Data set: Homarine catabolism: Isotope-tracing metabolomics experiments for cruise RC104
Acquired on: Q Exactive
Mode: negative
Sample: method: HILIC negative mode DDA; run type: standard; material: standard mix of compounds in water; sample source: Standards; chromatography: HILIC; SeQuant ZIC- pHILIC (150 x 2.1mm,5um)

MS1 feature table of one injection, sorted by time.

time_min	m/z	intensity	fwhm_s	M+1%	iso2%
23.20	116.9584	2.4e4	77	-	-
23.20	175.0254	1.5e4	10	-	-
23.23	150.9585	4.1e4	87	-	-
23.23	110.0364	1.7e4	38	-	-
23.24	204.0521	2.2e4	16	-	-
23.24	242.0680	1.5e4	10	-	-
23.26	134.9719	3.5e4	92	-	-
23.26	125.0538	2.1e4	17	-	-
23.26	131.0433	1.8e4	11	-	-
23.26	262.0947	1.7e4	11	-	-
23.26	266.9442	1.5e4	22	-	-
23.26	227.0683	1.4e4	8	-	-
23.28	212.8730	3.1e4	17	-	-
23.33	230.9670	1.9e4	12	-	-
23.34	153.9834	2.7e4	58	-	-
23.34	202.0617	2.5e4	14	-	-
23.34	124.0222	1.3e4	8	-	-
23.37	186.0666	1.8e4	15	-	-
23.37	134.0430	1.8e4	10	-	-
23.38	214.0726	4.9e4	9	-	-
23.38	149.0823	3.5e4	31	-	-
23.41	192.0519	2.4e4	13	-	-
23.41	141.0489	1.7e4	8	-	-
23.43	108.0321	3.0e4	17	-	-
23.43	142.0499	2.6e4	14	-	-
23.43	158.0544	2.6e4	7	-	-
23.43	126.0549	2.5e4	23	-	-
23.43	218.1044	2.0e4	21	-	-
23.43	124.0267	1.8e4	12	-	-
23.45	183.0669	3.9e4	34	-	-
23.45	122.0542	2.6e4	30	-	-
23.45	155.0354	2.4e4	21	-	-
23.45	215.0679	2.0e4	13	-	-
23.45	151.0379	1.9e4	13	-	-
23.45	156.9074	1.9e4	17	-	-
23.45	149.0710	1.8e4	16	-	-
23.47	204.0885	5.7e4	18	-	-
23.47	146.0463	3.4e4	23	-	-
23.47	196.0622	3.2e4	24	-	-
23.47	212.0184	2.5e4	9	-	-
23.47	140.0536	1.8e4	12	-	-
23.47	131.0604	1.7e4	7	-	-
23.49	143.9146	2.4e4	38	-	-
23.51	106.0159	3.3e4	23	-	-
23.51	212.1317	3.2e4	98	-	-
23.51	199.0731	2.3e4	24	-	-
23.51	169.0247	2.1e4	7	-	-
23.51	61.0040	2.0e4	13	-	-
23.51	273.1107	1.7e4	12	-	-
23.53	204.0773	2.4e4	30	-	-
23.53	112.0585	2.0e4	8	-	-
23.55	119.0432	3.1e4	35	-	-
23.55	114.0378	2.9e4	18	-	-
23.55	117.0292	2.7e4	16	-	-
23.55	98.9656	1.6e4	13	-	-
23.58	61.0046	1.9e4	19	-	-
23.63	142.0400	6.7e4	91	-	-
23.63	185.0826	4.2e4	19	-	-
23.63	241.0841	3.2e4	36	-	-
23.63	125.0457	3.0e4	15	-	-
23.63	106.0286	2.5e4	19	-	-
23.63	149.0709	2.4e4	6	-	-
23.65	198.0779	6.1e4	33	-	-
23.65	156.0558	4.6e4	52	-	-
23.65	212.8732	3.6e4	19	-	-
23.65	96.9960	2.9e4	35	-	-
23.65	159.0400	2.8e4	11	-	-
23.65	167.0647	2.4e4	6	-	-
23.65	289.1055	2.3e4	6	-	-
23.65	135.0427	2.0e4	10	-	-
23.65	215.0932	2.0e4	19	-	-
23.66	107.0368	5.7e4	60	-	-
23.66	118.0287	3.1e4	11	-	-
23.66	170.0465	3.1e4	13	-	-
23.66	218.1044	2.9e4	6	-	-
23.66	134.0543	2.3e4	11	-	-
23.66	152.0344	2.2e4	11	-	-
23.66	160.0701	2.2e4	36	-	-
23.70	108.0079	4.2e4	10	-	-
23.70	262.0945	4.1e4	23	-	-
23.70	132.0386	2.8e4	33	-	-
23.70	61.0030	2.3e4	45	-	-
23.72	107.0113	3.9e4	21	-	-
23.72	126.0549	3.8e4	19	-	-
23.72	61.0256	3.7e4	9	-	-
23.72	119.0477	3.5e4	20	-	-
23.72	227.0573	3.1e4	24	-	-
23.72	162.0493	2.6e4	28	-	-
23.72	190.0808	2.6e4	19	-	-
23.72	225.0890	2.3e4	12	-	-
23.72	129.0658	2.1e4	13	-	-
23.75	131.0444	4.1e4	44	-	-
23.77	137.0710	4.8e4	19	-	-
23.77	231.0884	4.6e4	34	-	-
23.77	234.0993	4.3e4	14	-	-
23.77	147.0383	3.9e4	25	-	-
23.77	230.1044	3.8e4	88	-	-
23.77	121.0589	3.7e4	24	-	-
23.77	82.0479	3.5e4	24	-	-
23.77	163.0697	3.4e4	40	-	-
